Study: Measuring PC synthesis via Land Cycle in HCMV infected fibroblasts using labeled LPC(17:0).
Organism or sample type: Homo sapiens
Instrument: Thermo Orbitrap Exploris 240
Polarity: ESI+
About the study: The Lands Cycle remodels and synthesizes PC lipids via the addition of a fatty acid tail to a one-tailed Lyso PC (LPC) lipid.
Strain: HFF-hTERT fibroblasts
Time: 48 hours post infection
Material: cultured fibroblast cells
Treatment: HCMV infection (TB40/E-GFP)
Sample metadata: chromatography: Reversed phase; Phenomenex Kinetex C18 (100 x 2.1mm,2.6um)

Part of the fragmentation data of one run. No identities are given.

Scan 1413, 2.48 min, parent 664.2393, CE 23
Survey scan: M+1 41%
101.0711: 11, 149.0232: 17, 193.0494: 60, 237.0750: 15, 281.1026: 7,
325.1674: 4, 369.1597: 5, 577.1340: 100, 621.1597: 56, 638.9701: 6

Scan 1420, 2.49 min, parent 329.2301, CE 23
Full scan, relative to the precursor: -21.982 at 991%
50.9607: 1, 57.0240: 1, 100.9851: 1, 329.2299: 100

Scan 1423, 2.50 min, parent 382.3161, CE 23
112.0557: 75, 163.9445: 100, 168.1570: 74

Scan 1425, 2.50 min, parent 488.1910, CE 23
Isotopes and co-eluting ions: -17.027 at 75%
88.1023: 55, 202.0653: 100, 422.2599: 54

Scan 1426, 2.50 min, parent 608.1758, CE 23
103.8942: 70, 184.0729: 100, 287.2148: 80, 527.8091: 67, 545.0097: 66

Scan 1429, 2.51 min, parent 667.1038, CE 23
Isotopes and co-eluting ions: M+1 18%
72.9008: 3, 73.0649: 9, 90.9767: 21, 101.0713: 3, 142.9676: 3,
232.1030: 3, 532.4104: 3, 542.6021: 3, 569.2003: 3, 599.1155: 100,
623.1676: 4

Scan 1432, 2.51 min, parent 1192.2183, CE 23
129.0344: 7, 146.8412: 7, 546.4292: 8, 559.8976: 8, 599.1158: 100,
600.1194: 41, 611.2378: 8, 683.5044: 7, 734.9397: 7

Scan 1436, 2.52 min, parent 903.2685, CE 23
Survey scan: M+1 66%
117.9981: 37, 118.9387: 38, 132.9930: 36, 178.9892: 38, 198.9455: 38,
208.8686: 47, 268.8649: 80, 273.0061: 35, 295.3326: 38, 326.8226: 74,
327.1423: 85, 336.4162: 41, 599.1174: 100

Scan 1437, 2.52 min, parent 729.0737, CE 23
599.1155: 100, 600.1193: 4

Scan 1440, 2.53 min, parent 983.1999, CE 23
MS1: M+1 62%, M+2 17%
149.0868: 7, 188.1276: 6, 313.1942: 8, 335.3383: 7, 351.3738: 6,
353.8264: 6, 359.3608: 7, 407.0750: 31, 599.1156: 100, 607.3619: 8,
626.1401: 8, 760.7712: 8, 903.4319: 8

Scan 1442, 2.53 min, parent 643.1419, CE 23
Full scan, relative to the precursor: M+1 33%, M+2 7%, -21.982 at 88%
643.1415: 100

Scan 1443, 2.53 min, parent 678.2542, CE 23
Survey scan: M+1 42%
102.1278: 100, 151.9980: 38, 585.8478: 40
